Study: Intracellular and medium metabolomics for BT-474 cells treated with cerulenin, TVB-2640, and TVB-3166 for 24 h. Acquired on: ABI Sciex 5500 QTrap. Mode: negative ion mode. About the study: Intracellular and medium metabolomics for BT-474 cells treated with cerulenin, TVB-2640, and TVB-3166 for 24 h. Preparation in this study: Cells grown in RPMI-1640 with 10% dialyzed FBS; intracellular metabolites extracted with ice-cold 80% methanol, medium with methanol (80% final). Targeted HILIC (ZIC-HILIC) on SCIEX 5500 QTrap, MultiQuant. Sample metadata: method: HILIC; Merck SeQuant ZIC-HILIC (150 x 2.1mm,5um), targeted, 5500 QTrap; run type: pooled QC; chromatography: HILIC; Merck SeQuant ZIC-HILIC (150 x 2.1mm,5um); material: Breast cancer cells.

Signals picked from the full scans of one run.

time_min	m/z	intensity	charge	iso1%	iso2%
1.41	93.035	4.8e4	-	-	-
1.41	195.045	1.8e4	-	-	-
1.46	227.202	1.3e4	-	-	-
1.76	93.035	4.3e6	-	-	-
1.76	195.045	2.7e6	-	-	-
2.48	87.009	5.2e2	-	-	-
2.68	88.052	3.8e5	-	-	-
2.71	73.030	1.0e5	-	-	-
2.76	78.960	1.6e2	-	-	-
3.25	87.009	5.2e2	-	-	-
3.34	44.998	1.3e6	-	-	-
3.37	78.960	8.3e1	-	-	-
3.50	59.014	6.6e5	-	-	-
3.57	78.960	8.3e1	-	-	-
3.82	147.045	1.6e6	-	-	-
4.21	87.009	3.5e2	-	-	-
4.38	78.960	1.8e2	-	-	-
4.54	78.960	2.3e2	-	-	-
4.66	78.960	2.3e2	-	-	-
5.07	78.960	2.3e2	-	-	-
5.11	78.960	2.3e2	-	-	-
5.24	78.960	3.8e2	-	-	-
5.53	79.957	1.6e4	-	-	-
5.54	78.960	4.7e2	-	-	-
5.54	78.960	1.6e2	-	-	-
5.74	78.960	9.9e1	-	-	-
5.75	78.960	4.1e2	-	-	-
6.07	87.009	5.5e3	-	-	-
6.11	120.012	4.6e4	-	-	-
6.11	128.035	1.1e3	-	-	-
6.29	115.004	1.0e3	-	-	-
6.32	88.040	9.6e4	-	-	-
6.34	88.040	1.4e5	-	-	-
6.38	88.040	1.4e5	-	-	-
6.41	102.056	3.1e6	-	-	-
6.43	128.035	8.1e5	-	-	-
6.43	79.957	5.3e4	-	-	-
6.60	115.004	2.9e5	-	-	-
6.64	88.040	1.9e6	-	-	-
6.64	115.004	4.2e5	-	-	-
6.67	88.040	1.5e6	-	-	-
6.89	120.012	3.0e3	-	-	-
6.90	73.033	2.0e4	-	-	-
7.04	78.960	4.0e2	-	-	-
7.18	115.004	9.0e3	-	-	-
7.21	120.012	2.3e4	-	-	-
7.27	115.004	1.2e4	-	-	-
7.29	74.007	1.6e5	-	-	-
7.30	120.012	6.2e5	-	-	-
7.61	115.004	1.6e4	-	-	-
7.72	99.009	5.2e3	-	-	-
8.41	408.011	7.7e1	-	-	-
8.61	111.009	1.6e4	-	-	-
9.71	173.009	3.0e3	-	-	-
9.98	111.009	1.5e4	-	-	-
12.86	156.078	1.9e5	-	-	-
12.87	131.083	3.0e6	-	-	-
15.28	156.078	3.7e2	-	-	-
